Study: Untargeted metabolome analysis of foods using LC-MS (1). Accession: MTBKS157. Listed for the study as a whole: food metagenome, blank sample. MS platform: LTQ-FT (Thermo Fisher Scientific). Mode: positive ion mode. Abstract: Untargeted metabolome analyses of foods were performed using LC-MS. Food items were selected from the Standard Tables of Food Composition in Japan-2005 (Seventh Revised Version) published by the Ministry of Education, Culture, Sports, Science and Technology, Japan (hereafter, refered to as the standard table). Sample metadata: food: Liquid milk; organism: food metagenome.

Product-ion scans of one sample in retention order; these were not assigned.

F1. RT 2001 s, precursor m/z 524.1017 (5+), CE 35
#Ion m/z	abundance
380.1690	3
412.7896	11
425.8730	8
432.0508	3
433.0459	8
436.5688	7
437.4512	24
465.7963	18
490.4606	6
494.2388	5
507.0443	5
515.4390	7
549.9541	48
550.7907	14
577.0987	8
583.1454	100
614.6872	4
620.6610	24
644.5443	6
658.6848	8
740.1274	6
741.5381	6
758.4654	18
759.5314	7
777.5557	6
854.5209	6
855.5743	5
871.7795	4
872.7631	3
1933.6672	5
1947.2439	8
1954.8470	9
1962.2571	3
1973.0258	5
1990.4895	4
1993.2903	8

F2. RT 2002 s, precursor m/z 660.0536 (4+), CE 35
#Ion m/z	abundance
455.9276	4
464.9875	100
591.0555	39
596.0457	16
600.3095	7
611.4264	6
627.8121	8
633.7107	34
647.3878	8
670.6539	4
676.7668	39
707.6375	5
713.5070	9
719.3388	40
723.1438	4
740.3295	7
745.7798	8
751.7548	13
757.4288	36
782.6491	4
794.5478	9
825.7667	6
831.3026	14
838.1713	9
839.2037	5
847.0888	24
855.7227	90
856.5569	13
1914.1394	8
1915.7948	10
1935.9554	6
1942.1775	12
1965.3309	6
1966.0240	13
1982.8473	4
1997.1617	13

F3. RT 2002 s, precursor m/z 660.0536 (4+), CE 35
#Ion m/z	abundance
456.0211	7
464.9550	100
466.0155	15
590.9431	36
591.7648	9
595.8881	7
596.5301	7
600.5120	13
611.2928	8
628.2741	5
633.8187	36
651.7003	15
670.7141	6
676.8589	45
713.8299	8
714.7133	8
719.3836	28
720.0853	9
745.7315	8
751.7191	6
757.4983	56
758.3088	8
825.5945	9
826.4366	8
831.8656	17
837.4246	6
838.7093	8
846.9789	17
847.7537	15
855.6922	90
856.6907	27
1905.4485	5
1907.4398	6
1926.1678	5
1951.1169	26
1974.5309	7

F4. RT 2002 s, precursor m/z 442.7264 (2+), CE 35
#Ion m/z	abundance
228.1319	12
357.1799	5
371.7246	15
376.7233	7
385.6603	62
399.3409	4
409.4485	3
433.7366	5
528.3769	9
657.4363	100
658.4341	4

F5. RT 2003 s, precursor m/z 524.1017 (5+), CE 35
#Ion m/z	abundance
412.8136	15
426.0821	18
427.9455	7
432.9536	11
437.2510	34
461.1375	7
465.7296	28
494.2314	8
506.9982	14
515.4719	13
549.9272	85
576.9805	17
583.0895	100
614.8531	7
620.5867	39
741.5970	8
758.4785	27
854.6384	7
871.7214	13
872.7436	7
1873.1276	15
1883.6515	8
1925.9525	7
1930.5343	9
1934.2933	36
1944.5414	12
1948.3230	29
1966.0389	23
1970.1066	8
1971.2589	8
1976.5559	31
1978.0380	11
1981.2991	32
1991.6263	25
1992.4884	9
1994.7904	22

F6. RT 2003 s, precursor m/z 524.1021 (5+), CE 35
#Ion m/z	abundance
379.6852	8
412.5925	10
425.8711	6
427.8257	10
430.4707	12
432.9786	10
436.5575	8
437.4093	17
465.7060	22
494.1755	11
506.9682	8
515.4385	6
549.9004	42
550.8746	10
555.0326	8
582.9251	100
611.6309	5
612.8377	8
620.6407	19
644.5324	8
739.8243	8
758.6064	24
854.5209	9
1911.9476	16
1920.5411	10
1935.2584	6
1940.6432	47
1948.7292	7
1953.3889	82
1958.0353	42
1961.8542	9
1985.3055	8
1986.1320	11
1989.6471	16
1995.7018	12
1998.5461	10

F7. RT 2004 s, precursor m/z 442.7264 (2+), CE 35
#Ion m/z	abundance
228.1022	10
357.2632	4
371.7592	13
376.7999	5
385.6692	66
399.3364	4
433.7301	8
528.4733	11
657.4308	100
658.4928	4

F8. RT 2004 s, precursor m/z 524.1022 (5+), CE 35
#Ion m/z	abundance
412.6745	12
425.9969	11
430.4545	7
432.7449	14
437.2557	23
437.8981	11
461.4320	7
465.7346	15
494.3437	11
506.9393	8
513.6835	6
515.4033	6
549.9419	63
550.8803	11
576.8457	8
583.0215	100
611.5356	9
620.6305	28
644.4860	6
739.7734	8
741.5079	7
758.5724	20
759.5378	6
777.7966	6
871.5994	7
1902.3556	6
1940.7722	37
1942.2057	7
1963.1267	27
1971.7286	46
1977.5764	12
1984.6893	8
1986.8182	7
1991.7941	9
1993.2819	7
1995.2693	7

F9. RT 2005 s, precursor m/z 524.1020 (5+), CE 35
#Ion m/z	abundance
412.9907	8
430.4116	6
431.9661	12
432.9240	7
437.3255	11
465.7148	9
494.2076	6
507.2040	4
515.4380	9
549.9499	59
555.1547	7
577.0906	5
579.3511	5
583.0606	100
612.7409	7
620.6586	34
647.0897	6
658.4579	10
734.2008	5
741.4914	5
758.5470	15
759.6020	5
854.6041	5
871.6408	5
1725.2814	5
1826.6863	4
1917.9552	4
1929.7123	16
1948.0709	24
1952.1726	11
1974.0945	6
1976.1151	7
1982.9484	23
1984.1400	6
1986.6803	28
1998.5326	9

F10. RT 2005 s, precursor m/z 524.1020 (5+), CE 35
#Ion m/z	abundance
379.9809	6
412.7748	8
426.0440	15
427.6414	5
430.7081	10
431.8510	9
432.7938	6
436.6243	13
437.4692	30
465.7646	36
490.4532	7
494.3990	17
507.0308	8
515.4543	8
550.0731	91
576.9018	12
582.9874	100
583.5960	40
611.5858	8
614.8121	11
620.8522	34
644.5417	7
734.3259	6
739.8909	9
741.5747	6
758.5350	21
759.5599	11
777.7550	9
854.5271	9
871.5479	7
872.5896	9
1912.0931	6
1926.0963	8
1979.7166	6
1983.9427	12
1990.8961	9

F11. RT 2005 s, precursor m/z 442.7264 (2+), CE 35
#Ion m/z	abundance
228.1633	15
357.1519	5
371.8968	18
376.8611	6
385.8283	88
433.9080	9
486.1673	3
528.4099	10
529.4969	3
657.4310	100
658.4420	28

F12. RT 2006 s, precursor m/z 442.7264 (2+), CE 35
#Ion m/z	abundance
228.1549	11
371.7685	13
376.5743	4
385.7206	52
386.3802	6
399.3460	5
433.7118	4
528.4214	13
657.4041	100
658.4716	8

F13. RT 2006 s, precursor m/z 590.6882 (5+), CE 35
#Ion m/z	abundance
414.5267	98
521.5903	47
539.5594	22
542.8181	22
549.2537	19
553.7715	28
577.4515	11
580.5629	20
581.5085	100
582.8445	8
611.3196	12
613.6660	26
617.9334	40
621.2184	14
637.8625	17
642.1727	34
642.9863	12
646.5400	79
669.9352	22
673.8715	13
674.6436	33
678.5601	15
740.3416	9
847.2635	17
855.7375	45
856.6260	14
1884.6257	13
1926.6301	12
1942.7185	44
1943.5004	8
1945.4738	9
1948.7545	23
1957.6713	11
1968.1190	51
1994.0697	10
1996.2556	13

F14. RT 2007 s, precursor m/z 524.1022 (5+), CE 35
#Ion m/z	abundance
379.7710	4
412.7158	13
426.2518	13
427.7347	4
433.2264	12
436.4961	5
437.6028	29
465.7353	27
489.8619	4
494.3106	10
506.9038	4
515.5005	7
549.8707	63
550.6259	9
555.2845	8
577.0109	10
579.2687	5
583.1439	100
614.6729	6
620.6905	30
644.5236	4
658.6474	5
740.1911	6
741.4808	7
758.4798	12
759.4848	7
777.4379	4
854.6130	5
871.5446	6
872.4564	5
1865.2748	4
1878.4104	5
1917.5914	13
1924.0817	6
1954.4081	6
1967.4982	7

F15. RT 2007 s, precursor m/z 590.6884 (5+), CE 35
#Ion m/z	abundance
241.0989	6
414.5626	100
521.6561	30
539.5285	15
543.1518	21
549.1716	30
553.6450	15
577.0197	28
580.5588	14
581.4420	60
609.0751	9
611.3503	6
613.6208	25
617.9188	23
620.7717	8
637.7576	8
642.2363	36
646.5533	83
669.6702	7
670.2859	6
674.1365	28
678.5845	25
695.2515	9
713.4555	11
740.3113	6
838.3433	12
847.1373	15
855.7637	43
856.6152	15
1915.0983	7
1966.7179	13
1976.8700	26
1981.7474	14
1988.3583	10
1989.7594	29
1998.4869	41

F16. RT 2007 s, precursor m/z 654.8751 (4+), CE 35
#Ion m/z	abundance
506.8110	7
550.0828	23
573.5318	9
577.6151	4
583.0317	100
612.7191	8
620.6915	99
638.2068	6
644.4369	8
646.2299	8
647.1118	23
696.3408	5
701.6403	26
739.6089	8
740.4570	4
741.4838	5
758.4688	24
759.5871	11
777.6651	19
814.9180	11
815.5198	14
824.2979	9
864.9948	4
871.6594	15
872.6977	9
873.7546	17
930.9002	5
1915.9182	5
1958.3746	4
1971.6443	17
1975.8997	5
1976.5892	20
1977.9733	6
1981.1913	17
1983.7985	5
1992.6697	7

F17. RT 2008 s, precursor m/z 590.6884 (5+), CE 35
#Ion m/z	abundance
369.2126	10
408.3921	6
414.4514	100
415.1591	7
521.5947	36
539.7252	25
543.0938	7
549.1115	23
553.7036	23
576.8181	18
577.4240	15
580.7861	31
581.4807	69
608.9974	9
611.3786	7
613.6583	25
617.8978	44
618.5968	11
621.1473	10
637.6307	7
642.0806	32
646.5230	90
670.2068	12
674.3074	31
678.5679	26
695.1921	11
713.6348	13
838.2178	8
847.1756	28
855.4566	29
856.1748	30
1934.5061	8
1937.6277	15
1941.5953	12
1977.5070	18
1994.6036	21

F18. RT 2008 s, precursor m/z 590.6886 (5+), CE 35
#Ion m/z	abundance
369.2720	8
408.5076	6
414.4849	100
521.5998	35
539.7684	17
542.9927	28
544.7891	7
549.3270	31
553.6891	20
576.9188	20
580.8513	21
581.5628	69
611.3301	10
613.5267	29
618.1277	32
621.0526	8
637.8846	13
642.0353	29
642.7202	6
646.5977	84
669.9078	19
674.2650	23
678.6336	12
695.1042	9
706.5363	8
740.3460	5
847.1513	17
855.7787	38
856.6741	15
1936.0021	6
1977.3771	7
1979.9944	27
1985.4508	5
1986.9830	14
1987.7665	18
1995.2267	8

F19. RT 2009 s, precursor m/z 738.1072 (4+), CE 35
#Ion m/z	abundance
611.2092	9
611.9190	19
612.5715	19
618.9224	9
621.1638	66
669.8746	23
674.3964	8
678.6459	10
689.1577	18
689.8321	8
694.9929	43
695.6998	15
725.1614	22
726.4040	12
729.5209	24
774.7280	13
780.8826	58
817.5628	13
823.2772	24
831.6600	8
847.0745	13
849.8881	8
855.7459	100
856.4983	22
861.1235	9
861.7673	26
911.9216	12
935.6575	20
941.3178	17
942.1281	11
1734.5291	13
1939.0159	13
1960.2411	27
1973.3114	13
1992.0743	16
1999.5839	31

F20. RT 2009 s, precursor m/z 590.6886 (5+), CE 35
#Ion m/z	abundance
369.1840	6
414.4825	100
517.2023	6
521.5422	43
536.0668	9
539.2549	7
539.8596	8
543.0902	13
549.2410	25
553.6262	25
576.8937	28
580.5320	28
581.3586	69
609.1226	7
611.3774	5
613.4464	29
617.9879	31
620.8950	7
637.8379	12
642.1165	26
646.4161	67
665.3217	5
669.7620	12
674.0386	17
678.3691	7
695.2057	17
702.3080	8
713.4006	8
734.3193	6
740.3203	6
838.2971	6
847.1226	19
855.6799	51
1963.2864	19
1986.7535	10
1999.0193	26

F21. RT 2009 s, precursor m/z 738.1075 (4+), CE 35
#Ion m/z	abundance
611.7708	28
612.6760	22
621.1341	70
621.9925	12
669.8270	8
674.2615	14
688.9278	16
689.6329	9
695.0765	38
695.7327	12
725.5110	33
726.6936	8
729.8068	29
774.7929	16
780.8698	45
823.3620	14
824.0011	9
831.5391	10
846.9055	15
847.8801	13
850.0046	9
855.7670	100
856.6917	19
861.6192	29
905.9952	10
911.9058	11
929.9971	8
935.5508	24
936.3484	10
941.6054	20
1885.5372	8
1950.1400	13
1976.0194	8
1994.4926	10
1997.2723	13
1999.6385	12

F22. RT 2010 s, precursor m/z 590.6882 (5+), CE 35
#Ion m/z	abundance
369.2377	9
414.4823	100
521.7708	30
536.0173	9
539.5079	24
543.2209	16
549.2502	26
550.5775	5
553.6230	32
576.9359	24
580.6273	25
581.4422	76
609.1284	6
611.3519	12
613.5639	30
614.2361	5
617.9795	34
621.2106	11
637.6328	13
641.9711	25
642.6601	10
646.5361	91
669.8116	16
674.1420	25
678.5641	17
694.8594	8
713.4163	7
731.9682	5
737.9832	7
740.4069	6
838.8799	7
847.1162	28
855.4080	24
856.0469	29
1928.2474	7
1966.1604	12

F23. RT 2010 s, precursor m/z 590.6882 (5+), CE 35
#Ion m/z	abundance
369.0624	7
414.4897	100
517.2587	6
521.6782	40
536.1452	10
539.5453	20
543.1013	20
549.2227	30
553.7331	23
577.2330	27
580.5874	23
581.4347	80
609.1166	7
611.3619	10
612.2994	7
613.8190	26
618.0704	30
621.0488	11
637.6507	12
641.9252	6
642.5583	17
646.5218	79
670.0005	9
674.1526	14
678.5995	14
695.1647	9
706.4153	6
839.1932	7
847.1528	23
847.9200	6
855.6494	51
856.8474	14
1945.6096	23
1949.2924	12
1990.2828	6
1994.8812	16

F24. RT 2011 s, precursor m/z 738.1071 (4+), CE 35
#Ion m/z	abundance
611.2653	7
612.1405	35
613.1440	6
620.9970	48
621.6738	26
625.1213	14
669.4017	9
674.1036	13
688.9158	10
689.7802	9
695.0428	50
725.5092	22
726.1375	11
729.6301	22
730.3272	6
774.8148	24
780.8296	41
817.5666	14
823.8028	11
831.3100	8
846.9230	16
850.3375	9
855.8070	100
856.5751	19
858.8300	8
861.5762	27
912.1616	12
929.7685	9
935.6303	19
941.6829	23
1880.3453	10
1918.7526	41
1924.7677	7
1944.7089	8
1985.4056	25
1993.8552	6

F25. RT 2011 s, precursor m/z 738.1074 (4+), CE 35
#Ion m/z	abundance
611.4073	15
612.2070	56
621.1615	100
621.9642	12
625.1328	13
669.7073	12
674.1480	30
678.3628	20
688.9849	32
695.0591	82
706.4704	13
725.5447	47
726.3380	12
729.7830	55
774.9080	26
780.7241	44
781.3754	26
812.5433	13
817.6287	26
823.3091	28
824.0995	21
831.4958	19
846.8229	21
847.5368	11
850.7533	12
855.5558	88
856.3015	86
858.8532	11
861.6024	45
905.7942	10
912.1500	16
935.5672	48
941.4319	29
942.0967	20
1922.4147	19
1978.3590	21

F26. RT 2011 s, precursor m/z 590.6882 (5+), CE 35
#Ion m/z	abundance
369.1323	7
408.4937	6
414.5714	100
521.6274	33
536.1277	15
539.4782	18
542.9613	13
549.2625	24
550.4327	6
553.7452	28
576.9530	23
580.6705	15
581.4206	66
609.0811	8
611.3570	10
613.6281	24
618.0429	33
620.9188	5
637.7513	15
642.0954	26
646.4996	72
669.6301	7
670.2307	6
674.1292	28
678.4911	16
695.0400	16
713.5110	5
740.4636	9
838.1704	6
846.8873	11
847.5176	11
855.7686	46
856.7286	5
1978.9911	16
1983.7800	8
1986.7130	14

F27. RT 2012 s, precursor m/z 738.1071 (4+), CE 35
#Ion m/z	abundance
611.3696	19
612.1925	34
619.3528	7
620.9832	48
621.7143	27
624.9412	13
669.9593	9
673.9889	14
678.6169	11
689.0439	16
695.1371	65
725.5872	28
726.4128	9
729.7352	47
774.7329	26
780.9020	37
817.4020	7
823.5024	33
831.4972	17
847.0678	22
849.8953	7
855.7009	100
856.7316	13
861.6273	31
911.8079	9
930.3004	9
935.5193	23
941.4560	36
942.2669	10
1940.9423	8
1941.7644	8
1954.5842	13
1968.8513	18
1977.9642	21
1982.5525	24
1985.3221	12

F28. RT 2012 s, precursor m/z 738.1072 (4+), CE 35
#Ion m/z	abundance
556.7215	7
611.3146	11
612.2103	38
621.1348	74
622.1747	14
625.0629	8
669.6745	10
673.9943	13
678.3680	8
689.3193	15
695.1931	52
706.4423	7
725.6896	21
729.7411	34
774.7143	19
780.5319	14
781.2184	33
817.6611	15
823.3815	15
824.1551	10
831.8405	8
846.8858	9
847.7672	13
850.1271	9
855.7441	100
856.7274	17
861.4334	18
862.1814	10
911.9346	8
935.2930	15
936.0874	20
941.5193	26
1936.2483	10
1937.4257	9
1971.6066	26
1995.5104	8

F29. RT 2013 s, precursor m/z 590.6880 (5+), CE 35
#Ion m/z	abundance
369.2334	9
414.4504	100
521.5593	39
539.4824	16
543.1172	14
549.2466	29
553.6321	36
576.9260	26
580.6396	13
581.3239	83
611.2262	10
613.4990	29
617.9579	35
621.0241	9
637.6834	11
642.1587	32
646.4141	86
669.5769	8
674.1454	19
678.5392	19
713.4145	16
738.0027	11
838.7824	12
846.9666	17
855.4824	37
856.2275	31
1920.7836	32
1936.6949	26
1947.3464	14
1953.7435	12
1967.2128	8
1989.9750	13
1992.4172	11
1993.8295	16
1998.1204	24
1999.1454	8

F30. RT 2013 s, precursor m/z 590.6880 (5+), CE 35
#Ion m/z	abundance
414.5189	97
521.7288	39
539.5231	14
543.0928	22
549.1464	23
550.2383	7
553.7143	17
576.7880	8
577.5583	5
580.5064	16
581.5241	100
611.2607	12
613.4467	18
614.1289	5
617.9918	29
621.1714	11
637.7502	11
642.2123	21
646.6365	72
665.7186	5
669.7726	7
674.1962	20
678.6326	13
695.0375	6
713.4370	5
838.6057	10
847.1860	20
855.7236	39
856.7464	13
1900.2458	9
1910.2333	18
1969.3217	7
1974.2635	26
1986.3743	14
1991.6266	5
1994.3978	14

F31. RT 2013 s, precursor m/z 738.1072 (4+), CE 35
#Ion m/z	abundance
368.9515	8
611.9062	60
612.6815	12
621.1358	100
622.0211	7
625.1229	10
646.4639	8
665.6928	9
669.5538	13
674.0546	18
678.6271	12
689.1205	36
695.1109	53
725.3771	44
726.1821	10
729.6890	22
769.1166	10
774.8278	30
780.8453	73
817.4951	16
823.3813	29
831.2589	8
847.2349	28
850.0588	12
855.5009	97
856.1679	57
861.5193	41
911.8704	22
929.7285	15
935.6307	41
941.5005	18
1773.0725	14
1887.9114	13
1975.2214	37
1988.0056	12
1999.5319	8

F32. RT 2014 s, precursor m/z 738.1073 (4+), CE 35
#Ion m/z	abundance
611.3495	15
612.1110	47
613.1099	11
621.1852	91
669.6812	8
674.0429	19
689.0225	27
694.9507	60
695.7377	10
702.0125	8
725.3227	24
726.1131	14
729.4660	16
774.7214	39
775.4545	10
780.7368	73
817.6390	9
823.5803	34
831.2404	11
847.1547	30
855.7503	100
856.4950	8
861.6357	45
911.7667	9
929.6859	8
935.4509	21
936.1414	11
941.5522	33
1943.0564	18
1965.3468	16
1972.1078	10
1974.5162	9
1976.6788	18
1981.9127	22
1983.1686	8
1997.9073	12

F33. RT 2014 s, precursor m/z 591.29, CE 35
#Ion m/z	abundance
241.1119	5
351.1716	4
369.2456	12
371.3771	6
415.5116	5
466.1786	6
483.2900	6
517.1884	15
520.3016	4
521.6107	80
536.2727	8
539.4792	26
540.2643	4
542.9704	21
543.6658	4
545.5795	4
549.3307	42
553.6951	41
556.4628	4
577.1550	29
580.8958	58
581.6454	100
582.7604	3
583.8732	4

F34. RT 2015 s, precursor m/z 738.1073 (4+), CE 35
#Ion m/z	abundance
611.8082	36
612.5153	20
621.1561	100
622.1144	16
689.2764	27
695.2167	50
725.3478	15
726.1855	24
729.5374	21
730.3128	13
774.9426	26
780.6639	44
781.3912	40
817.4816	17
823.5523	16
824.2484	10
847.1642	19
855.4180	51
856.0939	90
856.9159	17
861.3377	26
862.2169	25
929.7265	13
935.5803	21
936.5103	11
941.5479	33
942.3796	14
1833.4080	11
1954.6239	12
1960.9905	11
1969.6593	12
1978.6031	11
1988.9867	28
1992.2020	25
1995.4965	53
1996.2819	63

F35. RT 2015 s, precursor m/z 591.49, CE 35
#Ion m/z	abundance
240.9398	4
369.2263	12
408.3793	7
466.3005	3
521.5323	23
522.1326	12
536.3342	8
539.4387	28
543.2222	13
544.9482	6
549.4423	33
550.5157	4
553.7443	33
576.9805	16
577.8538	4
580.7171	27
581.5391	100
583.5181	3

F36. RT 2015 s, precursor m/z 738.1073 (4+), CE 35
#Ion m/z	abundance
611.7662	32
612.5507	27
621.2081	76
621.9677	11
646.5586	8
670.0839	12
674.3519	20
689.2094	14
695.0547	28
695.7141	24
725.7214	27
726.6467	8
729.7697	43
730.6279	9
774.9503	22
780.8526	27
781.4642	14
817.6647	17
823.6402	27
847.3090	17
849.9758	7
855.7779	100
856.6240	30
861.7175	14
911.7742	10
935.4664	9
936.1967	22
941.4423	21
942.0967	18
1890.2452	13
1952.3889	10
1978.4254	21
1979.0939	7
1994.8577	29
1997.2013	7
1997.9788	26

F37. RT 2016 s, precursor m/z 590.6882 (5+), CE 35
#Ion m/z	abundance
369.2604	6
408.5911	8
414.5839	100
521.6923	36
536.0735	7
539.7391	13
543.0273	10
549.1762	19
549.9856	8
553.7297	26
577.1017	22
580.6591	13
581.4750	97
611.4024	9
613.5836	21
617.9252	27
621.1074	11
642.1622	28
646.5757	60
669.7310	12
673.9494	14
674.6383	20
678.7842	18
695.0304	10
838.2158	8
846.9365	16
847.8306	11
855.6960	56
856.5471	17
1911.2960	16
1920.0813	11
1933.2872	7
1978.0541	23
1990.1791	8
1993.6316	10
1996.3527	10

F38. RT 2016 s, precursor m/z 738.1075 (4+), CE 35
#Ion m/z	abundance
369.2476	5
611.2740	11
612.1650	38
621.0994	57
621.8975	6
669.6160	8
674.0668	17
678.5079	6
689.1446	26
695.0616	46
706.2467	5
723.3265	8
725.0901	5
725.8557	29
729.7136	17
774.7610	27
775.4825	6
780.7722	38
817.5939	15
823.4901	21
825.8959	6
831.2903	10
846.8683	18
847.5627	9
849.8247	9
855.6945	100
856.5256	8
861.4982	29
906.1238	7
911.6955	6
935.4859	19
941.5317	22
1961.8514	28
1970.0890	24
1980.1989	6
1986.7037	12

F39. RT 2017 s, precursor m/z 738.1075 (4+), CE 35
#Ion m/z	abundance
611.3357	16
612.2260	36
613.0525	12
621.1185	100
622.2366	18
625.0004	15
669.8449	15
674.3500	20
678.2469	13
689.0709	31
695.2456	73
725.2791	17
726.2540	37
729.7446	58
775.0582	22
780.7101	33
781.4562	25
817.5662	12
823.4363	38
824.5646	10
831.4203	23
847.2824	29
855.4421	69
856.0675	91
861.5277	42
862.4566	18
874.1653	10
906.3495	15
935.7988	54
941.4480	27
942.3361	10
1904.3309	25
1942.8456	11
1970.1835	56
1991.5001	15
1998.5994	9

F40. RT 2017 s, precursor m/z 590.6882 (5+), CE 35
#Ion m/z	abundance
369.2517	6
408.4462	4
414.5901	100
521.6268	19
522.4769	5
536.2293	5
539.5751	11
543.1424	21
549.3351	21
553.5899	14
554.3306	5
576.9346	15
577.7462	4
580.5340	11
581.4581	65
582.1670	12
611.4501	5
613.5413	24
617.9944	24
621.6143	6
637.6689	6
642.1483	18
646.5370	65
669.9892	12
674.1971	19
678.5620	13
694.8137	4
713.4157	9
714.5071	4
737.7672	5
838.2347	6
847.1458	18
855.4150	19
856.1670	27
1910.8196	9
1918.7413	5
